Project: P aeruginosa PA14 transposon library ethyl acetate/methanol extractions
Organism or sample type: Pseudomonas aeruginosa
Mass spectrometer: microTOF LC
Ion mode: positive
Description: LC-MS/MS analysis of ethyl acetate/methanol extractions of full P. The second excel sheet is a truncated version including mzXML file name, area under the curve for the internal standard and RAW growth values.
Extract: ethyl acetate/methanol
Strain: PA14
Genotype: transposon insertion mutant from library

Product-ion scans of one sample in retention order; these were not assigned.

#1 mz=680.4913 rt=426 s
Ion m/z,rel_int
665.446,98
663.450,208
609.399,87
608.385,275
607.390,765
552.326,157
551.321,973
496.265,462
495.861,69
495.265,999
440.209,277
439.205,470
384.148,151
383.142,336
363.216,69
327.074,77
297.261,100
260.164,141
183.170,80
155.093,87
147.118,82
114.092,85

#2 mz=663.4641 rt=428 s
Ion m/z,rel_int
635.850,33
608.390,111
607.392,219
553.335,41
552.332,301
551.330,779
497.264,69
496.269,280
495.264,999
441.216,35
440.208,229
439.201,555
384.136,94
383.137,349
328.083,30
327.079,149

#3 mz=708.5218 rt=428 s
Ion m/z,rel_int
664.445,227
663.453,360
610.395,65
609.396,196
608.396,433
607.394,673
553.332,111
552.333,194
551.328,873
496.274,312
495.263,999
483.971,58
441.211,80
440.213,77
439.206,557
436.042,80
401.125,70
383.147,143
376.296,80
363.169,65
329.780,73
307.128,68

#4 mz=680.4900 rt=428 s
Ion m/z,rel_int
680.487,105
677.470,55
664.479,99
663.458,328
609.396,69
608.410,307
607.384,609
552.335,144
551.326,651
496.269,226
495.265,999
440.197,53
439.203,459
411.895,42
383.138,210
382.204,49
363.169,57
339.340,61
327.065,97
307.102,97
297.274,55
287.184,47

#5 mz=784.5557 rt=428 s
Ion m/z,rel_int
686.419,40
608.370,37
607.407,60
551.343,43
495.258,102
440.192,37
269.041,37
261.112,40
124.085,117
123.098,109
122.098,999
86.103,48

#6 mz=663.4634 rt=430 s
Ion m/z,rel_int
661.397,36
608.396,54
607.389,201
553.348,47
552.330,270
551.332,779
498.268,40
497.273,45
496.266,322
495.266,999
440.211,92
439.201,534
384.140,53
383.139,433
363.183,30
327.081,92
307.105,37
251.050,32
147.119,42

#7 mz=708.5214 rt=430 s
Ion m/z,rel_int
665.472,45
664.464,186
663.457,452
627.458,38
609.406,57
608.398,396
607.396,773
553.320,72
552.331,172
551.333,654
497.297,64
496.270,253
495.268,999
441.214,78
440.216,94
439.207,342
383.143,100
376.346,65
329.098,41
327.066,45
293.157,57
191.036,49

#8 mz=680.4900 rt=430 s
Ion m/z,rel_int
665.466,68
664.463,65
663.460,217
608.396,312
607.393,740
552.324,287
551.331,754
497.286,101
496.258,397
495.268,999
471.102,73
440.224,96
439.199,785
384.132,70
383.148,220
369.355,68
364.167,84
340.422,68
327.078,93
307.129,138
251.046,65
147.116,141

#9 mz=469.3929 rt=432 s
Ion m/z,rel_int
467.387,513
288.244,540
173.121,864
133.098,999

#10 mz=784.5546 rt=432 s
Ion m/z,rel_int
608.404,39
495.258,39
427.368,39
383.140,42
351.303,50
313.345,35
272.166,36
124.086,254
123.102,152
122.098,999
83.084,47

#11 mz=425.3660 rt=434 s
Ion m/z,rel_int
425.361,999
423.489,66
423.326,354
423.201,64
408.307,52
407.298,80

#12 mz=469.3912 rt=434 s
Ion m/z,rel_int
426.380,353
312.082,323
311.294,397
289.891,353
286.078,250
215.957,309
172.122,999
116.055,764

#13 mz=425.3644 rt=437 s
Ion m/z,rel_int
423.325,999
422.348,86
407.294,162
393.280,48
369.243,63
365.224,86
315.276,70
279.128,111
177.106,82

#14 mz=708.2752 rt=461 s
Ion m/z,rel_int
685.247,102
670.239,123
669.232,366
668.239,281
667.233,999
653.205,56
652.234,50
651.206,169
405.042,49
399.188,59
387.169,50
385.803,49
385.092,82
384.077,80
383.086,106
333.058,76
318.022,59
317.044,121
315.025,47
299.030,76
279.106,47
227.123,46

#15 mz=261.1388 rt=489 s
Ion m/z,rel_int
220.068,209
189.080,351
188.065,231
175.060,999
151.032,439
147.079,263
146.061,472

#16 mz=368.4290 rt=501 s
Ion m/z,rel_int
325.313,911
284.284,852
102.089,999

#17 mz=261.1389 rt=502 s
Ion m/z,rel_int
176.063,268
175.059,999
146.060,131

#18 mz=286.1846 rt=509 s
Ion m/z,rel_int
286.181,999
284.316,65
284.172,82
270.108,77
268.163,65
201.083,50
200.073,89
198.220,50
198.095,74
189.076,82
188.068,293
187.060,142
186.055,336
184.073,72
183.065,60
175.061,399
174.060,146
159.064,173
158.061,161
148.032,50
147.072,137
144.080,84
